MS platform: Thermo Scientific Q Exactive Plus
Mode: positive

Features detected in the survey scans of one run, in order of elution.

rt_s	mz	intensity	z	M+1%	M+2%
50	274.1394	1.0e6	-	-	-
50	112.0756	9.3e5	-	-	-
50	259.0922	9.3e5	-	-	-
50	275.1599	9.0e5	-	-	-
50	320.1083	9.0e5	-	-	-
50	258.1448	6.9e5	-	-	-
50	185.0920	6.9e5	-	-	-
50	271.0809	6.9e5	-	-	-
50	307.1022	5.8e5	-	-	-
50	234.1334	5.6e5	-	-	-
50	315.1652	4.7e5	-	-	-
51	266.1234	4.1e6	-	-	-
51	321.1651	4.1e6	-	-	-
51	261.1442	4.0e6	-	-	-
51	333.1652	3.9e6	-	-	-
51	268.1036	3.9e6	-	-	-
51	206.1022	3.8e6	-	-	-
51	244.2018	3.7e6	-	-	-
51	121.0646	3.6e6	-	-	-
51	91.0540	3.5e6	-	-	-
51	284.0986	3.2e6	-	-	-
51	231.1338	3.1e6	-	-	-
51	334.1602	3.0e6	-	-	-
51	282.1189	3.0e6	-	-	-
51	275.1234	3.0e6	-	-	-
51	321.1289	3.0e6	-	-	-
51	272.1125	2.8e6	-	-	-
51	250.1284	2.7e6	-	-	-
51	258.1082	2.7e6	-	-	-
51	277.1392	2.7e6	-	-	-
51	158.0811	2.6e6	-	-	-
51	256.1289	2.4e6	-	-	-
51	192.0323	2.3e6	-	-	-
51	383.1473	2.3e6	-	-	-
51	291.1545	2.3e6	-	-	-
51	188.1153	2.3e6	-	-	-
51	95.0490	2.2e6	-	-	-
51	259.1288	2.2e6	-	-	-
51	240.0862	2.2e6	-	-	-
51	226.0821	2.1e6	-	-	-
51	304.1500	2.1e6	-	-	-
51	199.1075	2.0e6	-	-	-
51	349.1349	1.9e6	-	-	-
51	375.2232	1.9e6	-	-	-
51	257.1127	1.9e6	-	-	-
51	315.1769	1.9e6	-	-	-
51	287.1234	1.8e6	-	-	-
51	233.1495	1.8e6	-	-	-
51	290.1344	1.7e6	-	-	-
51	212.1028	1.7e6	-	-	-
51	256.1652	1.7e6	-	-	-
51	196.0961	1.6e6	-	-	-
51	243.1339	1.6e6	-	-	-
51	302.1344	1.6e6	-	-	-
51	226.1548	1.6e6	-	-	-
51	315.1546	1.6e6	-	-	-
51	178.0531	1.5e6	-	-	-
51	188.1278	1.5e6	-	-	-
51	434.1883	1.5e6	-	-	-
51	276.1075	1.5e6	-	-	-
51	200.1026	1.5e6	-	-	-
51	278.1235	1.4e6	-	-	-
51	168.1131	1.4e6	-	-	-
51	172.0966	1.4e6	-	-	-
51	253.0926	1.4e6	-	-	-
51	194.1174	1.4e6	-	-	-
51	102.0912	1.4e6	-	-	-
51	201.1231	1.4e6	-	-	-
51	274.1029	1.3e6	-	-	-
51	270.1445	1.3e6	-	-	-
51	235.1184	1.3e6	-	-	-
51	271.1285	1.2e6	-	-	-
51	167.0371	1.2e6	-	-	-
51	158.0447	1.2e6	-	-	-
51	246.1334	1.2e6	-	-	-
51	202.1071	1.2e6	-	-	-
51	286.1394	1.2e6	-	-	-
51	303.1185	1.1e6	-	-	-
51	269.1606	1.1e6	-	-	-
51	232.1177	1.1e6	-	-	-
51	289.0914	1.1e6	-	-	-
51	293.1339	1.1e6	-	-	-
51	232.1290	1.1e6	-	-	-
51	224.1029	1.1e6	-	-	-
51	257.1491	1.0e6	-	-	-
51	288.1185	9.9e5	-	-	-
51	384.1868	9.8e5	-	-	-
51	272.1240	9.8e5	-	-	-
51	398.1655	9.6e5	-	-	-
51	206.0658	9.4e5	-	-	-
51	195.0761	9.3e5	-	-	-
51	242.1131	9.2e5	-	-	-
51	319.1497	9.0e5	-	-	-
51	318.1656	8.8e5	-	-	-
51	267.1337	8.7e5	-	-	-
51	236.0763	8.7e5	-	-	-
51	290.1235	8.6e5	-	-	-
51	120.0111	8.5e5	-	-	-
51	351.1394	7.5e5	-	-	-
51	99.0439	7.4e5	-	-	-
51	212.0916	7.1e5	-	-	-
51	110.0600	6.7e5	-	-	-
51	96.0442	6.2e5	-	-	-
51	264.1075	6.0e5	-	-	-
51	103.0388	6.0e5	-	-	-
51	240.0976	5.6e5	-	-	-
52	190.0708	3.4e6	-	-	-
52	172.0602	1.2e6	-	-	-
52	184.0603	1.2e6	-	-	-
52	209.1282	7.5e5	-	-	-
52	111.0439	5.6e5	-	-	-
52	592.4241	1.1e6	-	-	-
52	83.5359	8.7e5	-	-	-
53	132.0963	3.7e6	-	-	-
53	214.0587	6.4e5	-	-	-
53	83.0376	6.1e5	-	-	-
53	360.1495	5.0e5	-	-	-
53	99.5311	4.9e5	-	-	-
54	118.0821	1.0e6	-	-	-
54	123.0405	7.2e5	-	-	-
54	131.5420	4.8e5	-	-	-
55	591.4208	3.5e6	-	-	-
55	279.1337	3.5e6	-	-	-
55	282.1909	1.7e6	-	-	-
55	456.2071	1.6e6	-	-	-
55	189.0522	1.4e6	-	-	-
55	335.1809	1.1e6	-	-	-
55	168.1230	1.1e6	-	-	-
55	238.1184	9.5e5	-	-	-
55	87.0935	8.7e5	-	-	-
55	268.1401	5.6e5	-	-	-
55	148.1160	4.8e5	-	-	-
55	353.1915	4.8e5	-	-	-
55	330.1657	4.8e5	-	-	-
55	151.0964	2.5e6	-	-	-
55	242.0423	2.2e6	-	-	-
55	203.0314	9.5e5	-	-	-
55	167.0563	8.9e5	-	-	-
55	247.1112	8.7e5	-	-	-
55	173.1648	8.3e5	-	-	-
55	296.1701	7.2e5	-	-	-
55	311.1237	6.1e5	-	-	-
55	384.2235	5.6e5	-	-	-
57	127.0501	3.3e6	-	-	-
57	143.0701	7.4e5	-	-	-
57	161.0809	6.7e5	-	-	-
58	247.0578	5.9e5	-	-	-
58	195.1226	3.1e6	1	8	-
58	279.1008	2.4e6	-	-	-
58	191.0913	4.6e5	-	-	-
59	220.1180	1.0e6	1	10	-
59	103.0542	9.9e5	-	-	-
59	209.1019	6.5e5	-	-	-
61	99.5122	6.7e5	-	-	-
61	110.0200	6.4e5	-	-	-
62	98.5120	3.7e6	-	-	-
62	182.0292	1.8e6	-	-	-
62	113.9637	2.1e6	-	-	-
62	168.0135	5.5e5	-	-	-
68	172.9770	1.4e6	1	4	-
71	128.9508	7.8e5	-	-	-
74	131.1179	1.2e6	-	-	-
74	141.9587	9.6e5	-	-	-
74	159.9692	6.0e5	-	-	-
74	182.9852	5.7e5	-	-	-
76	342.1392	2.2e6	1	13	-
76	121.0317	7.9e5	1	3	-
76	266.1239	4.2e6	-	-	-
76	218.1023	4.1e6	-	-	-
76	286.0967	3.7e6	-	-	-
76	136.0618	3.7e6	-	-	-
76	289.1392	3.6e6	-	-	-
76	305.1342	3.3e6	-	-	-
76	158.0449	3.3e6	-	-	-
76	190.1073	2.9e6	-	-	-
76	134.0447	2.9e6	-	-	-
76	262.1284	2.8e6	-	-	-
76	347.1448	2.7e6	-	-	-
76	112.0504	2.5e6	-	-	-
76	154.0974	2.2e6	-	-	-
76	247.1289	2.2e6	-	-	-
76	120.0113	2.2e6	-	-	-
76	174.0762	2.2e6	-	-	-
76	169.0356	2.1e6	-	-	-
76	277.1393	2.1e6	-	-	-
76	87.0263	2.0e6	-	-	-
76	128.1070	2.0e6	-	-	-
76	140.0342	2.0e6	-	-	-
76	150.0521	2.0e6	-	-	-
76	114.0549	1.9e6	-	-	-
76	256.1291	1.9e6	-	-	-
76	321.1654	1.9e6	-	-	-
76	128.0706	1.8e6	-	-	-
76	195.1127	1.7e6	-	-	-
76	275.1235	1.7e6	-	-	-
76	148.0426	1.6e6	-	-	-
76	244.0927	1.6e6	-	-	-
76	130.0811	1.6e6	-	-	-
76	245.0768	1.6e6	-	-	-
76	188.0916	1.5e6	-	-	-
